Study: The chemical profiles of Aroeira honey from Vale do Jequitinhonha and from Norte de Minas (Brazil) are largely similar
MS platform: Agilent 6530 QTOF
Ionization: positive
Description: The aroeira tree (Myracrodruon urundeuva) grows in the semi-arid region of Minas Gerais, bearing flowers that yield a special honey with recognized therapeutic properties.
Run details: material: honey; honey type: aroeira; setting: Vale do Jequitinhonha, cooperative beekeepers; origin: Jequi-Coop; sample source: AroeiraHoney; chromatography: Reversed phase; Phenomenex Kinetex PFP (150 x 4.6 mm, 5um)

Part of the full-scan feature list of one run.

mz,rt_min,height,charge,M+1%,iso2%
113.034,3.99,1.5e3,-,-,-
244.944,3.99,1.5e3,-,-,-
174.991,3.99,1.2e3,-,-,-
154.976,3.99,9.4e2,-,-,-
382.147,4.00,1.3e3,-,-,-
120.907,4.00,1.0e3,-,-,-
144.982,4.00,8.7e2,-,-,-
329.173,4.02,2.5e3,-,-,-
122.966,4.02,2.1e3,-,-,-
109.943,4.02,2.0e3,-,-,-
142.906,4.02,1.4e3,-,-,-
102.943,4.02,1.2e3,-,-,-
179.073,4.02,8.8e2,-,-,-
122.097,4.02,3.0e3,-,-,-
297.240,4.02,2.2e3,-,-,-
579.292,4.02,1.1e3,-,-,-
121.029,4.03,3.0e3,-,-,-
315.158,4.03,1.7e3,-,-,-
111.044,4.04,1.4e3,-,-,-
271.263,4.04,1.0e3,-,-,-
137.131,4.04,8.8e2,-,-,-
254.994,4.04,8.7e2,-,-,-
279.159,4.06,1.9e3,-,-,-
276.143,4.06,1.0e3,-,-,-
174.992,4.07,1.6e3,-,-,-
126.968,4.07,1.2e3,-,-,-
309.122,4.07,8.7e2,-,-,-
112.998,4.08,9.4e2,-,-,-
114.947,4.09,1.2e3,-,-,-
167.033,4.10,1.3e3,-,-,-
943.992,4.10,1.2e3,-,-,-
924.015,4.10,1.1e3,-,-,-
141.958,4.10,9.6e2,-,-,-
166.959,4.11,1.7e3,-,-,-
114.951,4.11,1.1e3,-,-,-
127.072,4.11,1.1e3,-,-,-
240.942,4.12,3.1e3,-,-,-
218.138,4.12,1.3e3,-,-,-
392.286,4.13,1.1e3,-,-,-
180.975,4.13,1.1e3,-,-,-
109.943,4.13,2.6e3,-,-,-
273.182,4.13,1.5e3,-,-,-
138.964,4.14,3.1e3,-,-,-
122.097,4.14,2.0e3,-,-,-
109.101,4.14,1.4e3,-,-,-
105.033,4.15,1.2e3,-,-,-
419.315,4.15,1.1e3,-,-,-
303.148,4.15,1.0e3,-,-,-
233.132,4.16,9.0e2,-,-,-
114.065,4.16,8.9e2,-,-,-
124.964,4.17,8.9e2,-,-,-
102.129,4.18,1.3e3,-,-,-
245.077,4.18,9.6e2,-,-,-
207.032,4.18,9.2e2,-,-,-
116.931,4.18,1.6e3,-,-,-
174.990,4.18,1.1e3,-,-,-
441.803,4.18,1.0e3,-,-,-
391.285,4.19,3.0e3,-,-,-
129.055,4.19,9.1e2,-,-,-
250.088,4.19,9.1e2,-,-,-
113.035,4.20,1.5e3,-,-,-
219.045,4.20,1.0e3,-,-,-
115.040,4.20,1.0e3,-,-,-
141.960,4.20,1.0e3,-,-,-
161.060,4.21,2.6e3,-,-,-
316.994,4.21,1.0e3,-,-,-
122.969,4.22,1.3e3,-,-,-
108.914,4.23,9.4e2,-,-,-
141.956,4.24,1.0e3,-,-,-
219.050,4.24,9.9e2,-,-,-
414.270,4.24,2.0e3,-,-,-
265.026,4.24,1.1e3,-,-,-
156.981,4.25,9.5e2,-,-,-
282.134,4.25,9.0e2,-,-,-
154.977,4.25,8.8e2,-,-,-
216.120,4.25,8.8e2,-,-,-
276.146,4.26,1.1e3,-,-,-
109.944,4.29,1.8e3,-,-,-
125.928,4.29,1.3e3,-,-,-
353.304,4.29,1.0e3,-,-,-
122.096,4.30,2.2e3,-,-,-
441.297,4.30,8.6e2,-,-,-
105.034,4.32,1.3e3,-,-,-
161.096,4.32,1.3e3,-,-,-
152.903,4.33,3.0e3,-,-,-
193.929,4.33,1.5e3,-,-,-
198.930,4.33,1.4e3,-,-,-
111.044,4.33,1.3e3,-,-,-
234.910,4.33,9.1e2,-,-,-
134.941,4.34,1.2e3,-,-,-
265.024,4.34,1.4e3,-,-,-
255.269,4.34,9.0e2,-,-,-
104.010,4.35,1.2e3,-,-,-
126.967,4.38,9.0e2,-,-,-
137.062,4.39,1.0e3,-,-,-
441.297,4.39,9.9e2,-,-,-
179.070,4.40,1.3e3,-,-,-
365.106,4.40,1.2e3,-,-,-
393.300,4.40,1.1e3,-,-,-
414.270,4.41,1.4e3,-,-,-
273.184,4.41,9.7e2,-,-,-
140.958,4.47,2.1e3,-,-,-
441.803,4.47,1.2e3,-,-,-
116.930,4.47,1.2e3,-,-,-
365.104,4.47,1.0e3,-,-,-
315.157,4.49,1.0e3,-,-,-
108.914,4.50,9.4e2,-,-,-
207.033,4.50,9.0e2,-,-,-
100.957,4.51,1.4e3,-,-,-
445.794,4.51,1.0e3,-,-,-
114.947,4.51,9.0e2,-,-,-
204.055,4.51,8.7e2,-,-,-
127.039,4.51,1.6e3,-,-,-
114.066,4.51,1.1e3,-,-,-
216.940,4.51,1.1e3,-,-,-
297.243,4.51,8.8e2,-,-,-
157.010,4.52,1.1e3,-,-,-
174.991,4.53,1.4e3,-,-,-
117.935,4.53,8.7e2,-,-,-
219.046,4.54,1.4e3,-,-,-
216.125,4.55,9.5e2,-,-,-
419.315,4.56,1.0e3,-,-,-
140.959,4.56,2.1e3,-,-,-
382.148,4.56,1.1e3,-,-,-
316.994,4.56,8.9e2,-,-,-
141.003,4.57,1.6e3,-,-,-
124.038,4.57,1.2e3,-,-,-
120.954,4.59,2.6e3,-,-,-
126.967,4.60,9.9e2,-,-,-
175.920,4.61,1.2e3,-,-,-
382.148,4.61,1.3e3,-,-,-
365.106,4.62,1.4e3,-,-,-
218.930,4.62,9.6e2,-,-,-
236.150,4.62,9.3e2,-,-,-
124.964,4.62,9.2e2,-,-,-
142.907,4.63,1.0e3,-,-,-
309.124,4.63,9.4e2,-,-,-
353.300,4.63,8.7e2,-,-,-
140.956,4.64,2.3e3,-,-,-
233.136,4.64,1.0e3,-,-,-
111.044,4.64,9.2e2,-,-,-
102.944,4.65,1.1e3,-,-,-
216.122,4.65,9.0e2,-,-,-
106.972,4.65,8.6e2,-,-,-
152.981,4.67,1.7e3,-,-,-
316.992,4.67,9.5e2,-,-,-
110.956,4.67,8.7e2,-,-,-
122.054,4.68,1.5e3,-,-,-
120.906,4.68,1.2e3,-,-,-
230.141,4.68,1.1e3,-,-,-
248.151,4.69,8.6e2,-,-,-
109.102,4.70,1.3e3,-,-,-
339.129,4.70,1.2e3,-,-,-
219.047,4.71,1.4e3,-,-,-
315.160,4.72,8.8e2,-,-,-
328.131,4.72,1.3e3,-,-,-
300.142,4.72,1.2e3,-,-,-
174.994,4.72,9.4e2,-,-,-
280.116,4.73,1.6e3,-,-,-
128.951,4.74,2.7e3,-,-,-
276.195,4.75,9.3e2,-,-,-
245.080,4.75,8.9e2,-,-,-
265.022,4.77,1.1e3,-,-,-
315.157,4.77,1.0e3,-,-,-
113.060,4.78,9.2e2,-,-,-
182.079,4.78,1.2e3,-,-,-
236.149,4.78,1.1e3,-,-,-
258.134,4.80,1.6e3,-,-,-
141.002,4.81,1.6e3,-,-,-
161.062,4.81,1.4e3,-,-,-
280.118,4.82,2.2e3,-,-,-
248.150,4.82,1.3e3,-,-,-
122.065,4.82,1.1e3,-,-,-
188.883,4.82,1.0e3,-,-,-
193.928,4.82,9.2e2,-,-,-
122.966,4.83,2.0e3,-,-,-
309.123,4.83,1.1e3,-,-,-
138.091,4.83,1.4e3,-,-,-
234.148,4.84,1.5e3,-,-,-
298.128,4.84,1.3e3,-,-,-
259.068,4.85,9.3e2,-,-,-
237.087,4.86,3.5e3,1,18,-
344.185,4.86,1.2e3,-,-,-
346.140,4.86,1.2e3,-,-,-
142.905,4.86,8.9e2,-,-,-
109.103,4.87,1.1e3,-,-,-
300.145,4.88,2.4e3,-,-,-
219.077,4.88,9.6e2,-,-,-
175.921,4.88,1.1e3,-,-,-
105.034,4.88,1.0e3,-,-,-
154.974,4.88,8.7e2,-,-,-
128.049,4.89,1.4e3,-,-,-
148.040,4.89,1.2e3,-,-,-
366.116,4.90,2.3e3,-,-,-
328.129,4.90,1.7e3,1,25,-
166.959,4.90,1.4e3,-,-,-
382.146,4.92,1.0e3,-,-,-
122.055,4.93,1.2e3,-,-,-
308.113,4.94,2.9e3,-,-,-
122.967,4.94,1.7e3,-,-,-
125.928,4.94,9.6e2,-,-,-
134.942,4.94,9.2e2,-,-,-
244.944,4.95,1.6e3,-,-,-
167.036,4.95,9.9e2,-,-,-
353.302,4.95,9.8e2,-,-,-
425.190,4.95,9.6e2,-,-,-
309.122,4.96,1.0e3,-,-,-
311.116,4.97,1.4e3,-,-,-
144.101,4.97,1.3e3,-,-,-
183.083,4.99,1.1e3,-,-,-
175.918,4.99,9.7e2,-,-,-
110.956,4.99,8.6e2,-,-,-
419.313,4.99,9.2e2,-,-,-
282.133,5.00,3.2e3,-,-,-
118.065,5.00,2.7e3,-,-,-
365.106,5.00,2.2e3,-,-,-
103.054,5.00,1.8e3,-,-,-
204.060,5.00,1.0e3,-,-,-
220.029,5.01,1.7e3,-,-,-
295.159,5.01,1.3e3,-,-,-
190.061,5.01,9.4e2,-,-,-
126.968,5.01,9.1e2,-,-,-
109.065,5.02,2.0e3,-,-,-
329.084,5.02,2.0e3,-,-,-
283.135,5.02,1.1e3,-,-,-
226.045,5.02,1.1e3,-,-,-
298.128,5.02,1.0e3,-,-,-
132.101,5.03,9.8e2,-,-,-
122.067,5.04,1.1e3,-,-,-
441.297,5.04,9.3e2,-,-,-
140.956,5.05,1.6e3,-,-,-
193.929,5.05,1.7e3,-,-,-
104.009,5.05,1.4e3,-,-,-
122.026,5.05,1.2e3,-,-,-
236.151,5.06,1.0e3,-,-,-
141.958,5.07,1.2e3,-,-,-
445.796,5.07,1.0e3,-,-,-
175.921,5.07,9.5e2,-,-,-
128.951,5.08,2.9e3,-,-,-
229.155,5.09,2.4e3,-,-,-
100.956,5.10,1.6e3,-,-,-
140.958,5.10,1.7e3,-,-,-
198.930,5.11,1.4e3,-,-,-
126.947,5.11,9.8e2,-,-,-
265.022,5.12,1.0e3,-,-,-
134.943,5.12,8.8e2,-,-,-
175.919,5.13,1.5e3,-,-,-
106.972,5.13,1.1e3,-,-,-
230.139,5.15,2.5e3,1,20,-
329.169,5.15,9.3e2,-,-,-
105.034,5.15,9.0e2,-,-,-
132.102,5.15,1.1e3,-,-,-
106.994,5.15,1.0e3,-,-,-
243.941,5.15,8.7e2,-,-,-
276.192,5.16,1.4e3,-,-,-
315.156,5.16,1.3e3,-,-,-
248.149,5.16,1.2e3,-,-,-
113.060,5.16,1.1e3,-,-,-
157.007,5.16,8.8e2,-,-,-
156.928,5.16,8.8e2,-,-,-
109.101,5.17,1.3e3,-,-,-
419.319,5.17,1.0e3,-,-,-
265.025,5.18,1.2e3,-,-,-
316.136,5.18,1.1e3,-,-,-
124.966,5.18,8.8e2,-,-,-
111.043,5.19,1.2e3,-,-,-
278.149,5.19,1.0e3,-,-,-
115.930,5.19,8.8e2,-,-,-
308.111,5.20,1.7e3,-,-,-
102.944,5.20,1.2e3,-,-,-
488.175,5.20,1.1e3,-,-,-
382.148,5.21,1.3e3,-,-,-
124.962,5.22,1.1e3,-,-,-
258.134,5.23,2.4e3,-,-,-
216.978,5.23,9.9e2,-,-,-
383.151,5.23,8.9e2,-,-,-
506.186,5.24,2.9e3,1,35,-
189.066,5.24,1.3e3,-,-,-
141.959,5.24,1.2e3,-,-,-
204.057,5.24,9.6e2,-,-,-
345.140,5.25,1.1e3,-,-,-
295.161,5.26,8.9e2,-,-,-
296.113,5.28,1.3e3,-,-,-
265.024,5.28,1.1e3,-,-,-
135.044,5.29,1.1e3,-,-,-
273.184,5.29,9.7e2,-,-,-
303.149,5.29,8.9e2,-,-,-
157.007,5.29,8.8e2,-,-,-
100.932,5.30,1.9e3,-,-,-
109.028,5.30,1.4e3,-,-,-
315.158,5.30,1.3e3,-,-,-
158.995,5.30,1.2e3,-,-,-
142.947,5.30,1.0e3,-,-,-
166.959,5.31,1.4e3,-,-,-
175.086,5.31,1.0e3,-,-,-
236.148,5.32,1.0e3,-,-,-
130.065,5.32,1.2e3,-,-,-
241.030,5.32,9.8e2,-,-,-
122.053,5.32,9.8e2,-,-,-
158.059,5.33,1.4e3,-,-,-
120.081,5.33,9.4e2,-,-,-
141.002,5.34,1.5e3,-,-,-
122.969,5.35,1.4e3,-,-,-
100.931,5.37,1.6e3,-,-,-
126.948,5.38,1.2e3,-,-,-
141.956,5.38,1.1e3,-,-,-
122.097,5.39,2.6e3,-,-,-
310.129,5.39,1.1e3,-,-,-
243.942,5.40,1.0e3,-,-,-
332.173,5.40,1.0e3,-,-,-
287.114,5.40,8.8e2,-,-,-
297.245,5.41,1.0e3,-,-,-
251.166,5.42,8.7e2,-,-,-
241.154,5.42,1.6e3,-,-,-
308.112,5.42,1.1e3,-,-,-
124.040,5.42,1.0e3,-,-,-
332.168,5.42,9.0e2,-,-,-
250.166,5.43,3.1e3,-,-,-
178.096,5.43,1.9e3,-,-,-
100.935,5.43,1.4e3,-,-,-
118.065,5.43,1.2e3,-,-,-
128.049,5.44,1.7e3,-,-,-
207.034,5.44,1.1e3,-,-,-
259.069,5.44,1.0e3,-,-,-
128.949,5.45,2.5e3,-,-,-
265.023,5.45,1.3e3,-,-,-
382.146,5.45,1.2e3,-,-,-
237.087,5.46,3.3e3,-,-,-
127.040,5.46,1.5e3,-,-,-
132.103,5.46,1.3e3,-,-,-
194.117,5.47,1.4e3,-,-,-
441.804,5.47,1.1e3,-,-,-
114.948,5.47,8.7e2,-,-,-
244.943,5.49,2.2e3,-,-,-
111.044,5.49,1.1e3,-,-,-
112.956,5.50,1.6e3,-,-,-
456.209,5.50,1.6e3,-,-,-
130.062,5.50,9.8e2,-,-,-
194.082,5.50,9.7e2,-,-,-
109.029,5.51,1.3e3,-,-,-
102.944,5.51,1.2e3,-,-,-
456.204,5.52,1.5e3,-,-,-
129.054,5.53,9.0e2,-,-,-
203.080,5.53,1.4e3,-,-,-
365.132,5.53,1.2e3,-,-,-
221.095,5.54,1.1e3,-,-,-
297.240,5.55,1.7e3,-,-,-
329.173,5.55,1.7e3,-,-,-
109.943,5.55,1.2e3,-,-,-
234.152,5.55,1.2e3,-,-,-
221.091,5.55,1.2e3,-,-,-
175.088,5.55,9.9e2,-,-,-
121.029,5.56,3.0e3,-,-,-
149.057,5.56,2.1e3,-,-,-
203.084,5.56,1.4e3,-,-,-
405.127,5.56,1.4e3,-,-,-
317.114,5.56,1.2e3,-,-,-
412.218,5.56,1.1e3,-,-,-
151.034,5.56,9.7e2,-,-,-
122.096,5.57,2.8e3,1,12,-
122.969,5.57,1.9e3,-,-,-
303.147,5.57,9.0e2,-,-,-
138.052,5.57,9.0e2,-,-,-
193.931,5.58,1.3e3,-,-,-
141.961,5.58,9.2e2,-,-,-
244.941,5.59,1.5e3,-,-,-
141.003,5.59,1.5e3,-,-,-
245.086,5.59,1.3e3,-,-,-
161.058,5.59,1.3e3,-,-,-
102.128,5.59,3.1e3,-,-,-
194.120,5.59,1.6e3,-,-,-
198.930,5.59,1.0e3,-,-,-
320.123,5.59,8.8e2,-,-,-
365.104,5.60,1.5e3,-,-,-
219.048,5.60,1.1e3,-,-,-
273.186,5.60,1.1e3,-,-,-
125.023,5.60,9.6e2,-,-,-
144.101,5.60,9.1e2,-,-,-
271.262,5.61,9.5e2,-,-,-
223.062,5.62,1.1e3,-,-,-
233.156,5.62,1.1e3,-,-,-
124.962,5.62,9.8e2,-,-,-
419.313,5.62,9.4e2,-,-,-
103.054,5.63,1.9e3,-,-,-
114.948,5.64,9.3e2,-,-,-
152.106,5.64,1.3e3,-,-,-
167.034,5.64,9.0e2,-,-,-
133.927,5.65,1.9e3,-,-,-
216.123,5.65,9.0e2,-,-,-
118.065,5.66,1.2e3,-,-,-
149.065,5.66,1.2e3,-,-,-
339.155,5.67,1.6e3,-,-,-
273.221,5.67,1.1e3,-,-,-
160.086,5.67,9.0e2,-,-,-
229.059,5.70,1.6e3,-,-,-
233.138,5.70,8.9e2,-,-,-
137.964,5.71,1.4e3,-,-,-
294.152,5.71,1.2e3,-,-,-
320.115,5.72,2.1e3,-,-,-
129.103,5.73,9.1e2,-,-,-
